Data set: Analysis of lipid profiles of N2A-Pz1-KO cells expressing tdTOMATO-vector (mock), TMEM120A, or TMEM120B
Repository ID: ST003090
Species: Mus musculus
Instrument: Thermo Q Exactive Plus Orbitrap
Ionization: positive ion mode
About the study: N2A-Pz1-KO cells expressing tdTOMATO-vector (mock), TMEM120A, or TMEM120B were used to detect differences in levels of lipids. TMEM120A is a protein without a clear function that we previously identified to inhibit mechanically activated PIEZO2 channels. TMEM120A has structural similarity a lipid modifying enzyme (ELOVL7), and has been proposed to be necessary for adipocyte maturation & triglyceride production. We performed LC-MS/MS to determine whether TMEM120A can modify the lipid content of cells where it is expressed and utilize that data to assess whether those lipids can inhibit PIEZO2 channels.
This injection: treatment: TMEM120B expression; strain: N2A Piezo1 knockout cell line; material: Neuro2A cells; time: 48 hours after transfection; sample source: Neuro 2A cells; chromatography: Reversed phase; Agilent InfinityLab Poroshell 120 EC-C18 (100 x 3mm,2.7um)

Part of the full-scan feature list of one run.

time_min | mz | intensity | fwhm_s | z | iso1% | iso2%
13.59 | 771.0673 | 1.9e5 | 5 | - | - | -
13.59 | 877.3201 | 1.7e5 | 4 | - | - | -
13.59 | 316.3203 | 1.2e5 | 7 | - | - | -
13.59 | 810.7011 | 1.2e5 | 4 | - | - | -
13.60 | 758.0610 | 1.7e5 | 5 | - | - | -
13.60 | 469.5085 | 1.1e5 | 10 | - | - | -
13.61 | 848.6356 | 1.8e5 | 4 | - | - | -
13.62 | 725.9603 | 1.2e5 | 4 | - | - | -
13.62 | 1166.7669 | 1.2e5 | 5 | - | - | -
13.63 | 803.5974 | 1.3e5 | 10 | - | - | -
13.64 | 729.5425 | 1.3e5 | 5 | - | - | -
13.64 | 566.9118 | 1.2e5 | 4 | - | - | -
13.64 | 832.6414 | 1.1e5 | 5 | - | - | -
13.64 | 759.0702 | 6.2e5 | 6 | - | - | -
13.64 | 747.5983 | 5.3e5 | 12 | - | - | -
13.64 | 784.0743 | 2.2e5 | 4 | - | - | -
13.64 | 759.9101 | 1.8e5 | 4 | - | - | -
13.64 | 621.9730 | 1.2e5 | 7 | - | - | -
13.64 | 449.3297 | 1.1e5 | 6 | - | - | -
13.65 | 707.5772 | 6.4e5 | 12 | - | - | -
13.65 | 1151.3618 | 3.1e5 | 4 | 2 | 115 | -
13.65 | 778.5362 | 1.9e5 | 9 | - | - | -
13.65 | 760.3538 | 1.4e5 | 3 | - | - | -
13.66 | 692.5223 | 4.6e5 | 11 | 1 | 57 | -
13.66 | 1138.3544 | 3.2e5 | 4 | 1 | 44 | -
13.67 | 752.5792 | 7.2e5 | 9 | 1 | 47 | -
13.67 | 633.4257 | 6.4e5 | 3 | 2 | 70 | -
13.67 | 730.5367 | 6.0e5 | 12 | 1 | 58 | -
13.67 | 728.6023 | 4.9e5 | 9 | 1 | 29 | -
13.67 | 795.5558 | 2.8e5 | 12 | - | - | -
13.67 | 974.7486 | 2.1e5 | 4 | - | - | -
13.67 | 768.0883 | 1.3e5 | 4 | - | - | -
13.68 | 1165.7628 | 2.5e5 | 8 | - | - | -
13.68 | 1182.7897 | 1.5e5 | 7 | - | - | -
13.69 | 762.2567 | 1.8e5 | 4 | - | - | -
13.69 | 541.5278 | 1.4e5 | 3 | - | - | -
13.70 | 773.0790 | 3.4e5 | 6 | - | - | -
13.70 | 798.5386 | 2.7e5 | 6 | - | - | -
13.70 | 858.2778 | 2.3e5 | 5 | - | - | -
13.70 | 531.4805 | 3.5e5 | 9 | - | - | -
